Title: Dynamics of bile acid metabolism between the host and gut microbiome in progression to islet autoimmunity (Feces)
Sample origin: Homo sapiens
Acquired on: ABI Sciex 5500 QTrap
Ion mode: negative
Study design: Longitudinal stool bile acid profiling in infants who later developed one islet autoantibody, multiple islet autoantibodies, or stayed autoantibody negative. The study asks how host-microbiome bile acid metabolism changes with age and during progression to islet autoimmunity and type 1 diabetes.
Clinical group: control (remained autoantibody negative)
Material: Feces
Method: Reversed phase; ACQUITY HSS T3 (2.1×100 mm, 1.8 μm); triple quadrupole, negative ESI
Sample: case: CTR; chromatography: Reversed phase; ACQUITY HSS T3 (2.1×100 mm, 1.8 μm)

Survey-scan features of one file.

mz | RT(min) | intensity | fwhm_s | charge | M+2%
106.900 | 4.19 | 2.2e3 | 4 | - | -
106.902 | 4.19 | 2.0e3 | 5 | - | -
106.904 | 4.20 | 2.1e3 | 4 | - | -
74.002 | 4.28 | 6.2e2 | 4 | - | -
106.904 | 4.30 | 1.2e3 | 5 | - | -
74.002 | 4.58 | 1.4e2 | 11 | - | -
74.003 | 4.67 | 3.2e2 | 4 | - | -
106.903 | 4.68 | 1.2e3 | 5 | - | -
106.900 | 4.68 | 1.1e3 | 6 | - | -
106.902 | 4.68 | 1.1e3 | 6 | - | -
106.904 | 4.70 | 1.1e3 | 5 | - | -
106.905 | 4.70 | 1.1e3 | 6 | - | -
106.906 | 4.99 | 1.2e3 | 6 | - | -
106.900 | 5.01 | 1.3e3 | 6 | - | -
106.905 | 5.01 | 1.2e3 | 6 | - | -
106.903 | 5.01 | 1.2e3 | 8 | - | -
106.902 | 5.01 | 1.1e3 | 5 | - | -
80.002 | 5.07 | 5.8e3 | 21 | - | -
74.004 | 5.25 | 5.2e2 | 4 | - | -
74.003 | 5.27 | 5.3e2 | 5 | - | -
74.005 | 5.52 | 8.4e3 | 5 | - | -
74.003 | 5.53 | 8.9e3 | 4 | - | -
74.004 | 5.53 | 8.5e3 | 4 | - | -
106.906 | 5.55 | 6.9e2 | 6 | - | -
106.901 | 5.55 | 5.6e2 | 5 | - | -
106.907 | 5.81 | 8.6e2 | 5 | - | -
74.008 | 5.87 | 1.3e3 | 3 | - | -
74.006 | 5.88 | 1.1e3 | 5 | - | -
74.005 | 5.88 | 1.1e3 | 5 | - | -
74.004 | 5.88 | 1.0e3 | 5 | - | -
74.007 | 5.88 | 1.0e3 | 5 | - | -
106.900 | 5.91 | 1.3e3 | 7 | - | -
74.004 | 6.03 | 4.1e2 | 7 | - | -
74.007 | 6.03 | 3.9e2 | 5 | - | -
74.009 | 6.20 | 5.8e2 | 4 | - | -
74.006 | 6.20 | 4.2e2 | 5 | - | -
106.907 | 6.20 | 4.0e2 | 4 | - | -
74.005 | 6.20 | 3.5e2 | 7 | - | -
74.007 | 6.20 | 3.3e2 | 6 | - | -
74.008 | 6.21 | 4.4e2 | 6 | - | -
